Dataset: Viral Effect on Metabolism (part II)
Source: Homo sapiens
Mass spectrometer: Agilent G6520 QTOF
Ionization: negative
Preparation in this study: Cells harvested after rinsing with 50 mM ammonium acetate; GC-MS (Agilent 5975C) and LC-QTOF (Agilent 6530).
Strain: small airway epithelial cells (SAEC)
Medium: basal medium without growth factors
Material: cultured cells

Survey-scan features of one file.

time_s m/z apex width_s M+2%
1622 289.115 2.0e3 10 -
1622 622.359 1.8e3 14 -
1623 494.973 4.5e3 10 -
1623 480.973 3.2e3 15 -
1623 546.249 2.9e3 16 -
1623 547.271 2.8e3 14 -
1623 717.448 2.6e3 16 -
1623 517.096 2.5e3 13 -
1623 531.291 2.1e3 35 -
1623 733.446 2.1e3 11 -
1623 759.456 2.0e3 11 -
1623 580.966 2.0e3 40 -
1623 758.446 1.9e3 24 -
1623 185.123 1.8e3 23 -
1623 719.433 1.8e3 15 -
1623 443.287 1.8e3 8 -
1623 483.302 1.8e3 7 -
1624 544.968 5.7e3 8 -
1624 537.192 4.1e3 11 -
1624 347.211 3.5e3 9 -
1624 530.969 3.0e3 8 -
1624 273.244 2.9e3 71 -
1624 481.164 2.7e3 12 -
1624 553.287 2.4e3 5 -
1624 349.137 2.3e3 7 -
1624 215.038 2.3e3 24 -
1624 428.271 2.1e3 40 -
1624 425.274 2.0e3 10 -
1624 532.281 2.0e3 4 -
1625 644.961 5.5e3 12 -
1625 430.977 3.9e3 29 -
1626 279.165 4.9e3 6 -
1626 618.323 3.6e3 19 -
1626 315.237 2.9e3 16 -
1626 279.234 2.6e3 16 -
1626 233.928 2.0e3 7 -
1626 395.250 1.9e3 4 -
1626 488.300 1.9e3 14 -
1626 619.341 1.9e3 18 -
1626 233.164 1.9e3 50 -
1626 439.272 1.8e3 12 -
1626 494.277 1.8e3 8 -
1627 337.214 4.8e3 9 -
1627 604.335 1.8e3 13 -
1627 757.440 1.8e3 39 -
1627 331.995 1.7e3 87 -
1628 364.241 4.1e3 40 -
1628 774.472 2.0e3 63 -
1628 760.454 1.9e3 12 -
1629 297.201 4.6e3 15 -
1629 591.345 3.3e3 6 -
1629 419.277 2.9e3 6 -
1629 533.265 2.9e3 9 -
1629 646.349 2.5e3 8 -
1629 574.291 2.4e3 7 -
1629 600.377 2.2e3 16 -
1629 333.179 2.1e3 16 -
1629 481.310 1.9e3 22 -
1630 583.235 5.4e3 9 -
1630 603.324 3.7e3 7 -
1630 597.253 3.4e3 16 -
1630 333.173 2.4e3 10 -
1630 610.362 1.9e3 6 -
1630 538.960 1.8e3 13 -
1631 307.195 5.4e3 5 -
1631 532.270 4.9e3 9 -
1631 313.243 2.5e3 7 -
1631 647.358 2.3e3 6 -
1631 431.265 1.8e3 11 -
1632 183.015 2.5e3 29 -
1632 233.929 1.9e3 58 -
1632 492.315 1.8e3 11 -
1632 423.328 1.8e3 32 -
1632 593.343 1.8e3 9 -
1633 389.292 2.2e3 9 -
1633 495.182 2.2e3 6 -
1633 505.277 1.9e3 57 -
1633 631.346 1.9e3 20 -
1633 297.036 1.8e3 23 -
1634 379.256 5.2e3 9 -
1634 495.285 2.4e3 25 -
1634 560.299 2.3e3 7 -
1634 611.263 2.2e3 4 -
1634 409.279 2.1e3 36 -
1634 423.325 1.9e3 6 -
1634 604.337 1.8e3 37 -
1635 419.267 2.8e3 42 -
1635 117.002 2.5e3 55 -
1636 347.204 3.4e3 10 -
1636 565.322 2.5e3 8 -
1637 341.192 3.5e3 10 -
1637 361.193 3.2e3 156 -
1637 311.298 3.2e3 18 -
1637 334.148 2.8e3 216 -
1637 345.086 1.7e3 11 -
1638 133.001 4.3e3 124 -
1638 157.089 3.3e3 163 -
1638 450.309 2.9e3 22 -
1638 383.129 2.4e3 22 -
1638 392.241 2.1e3 25 -
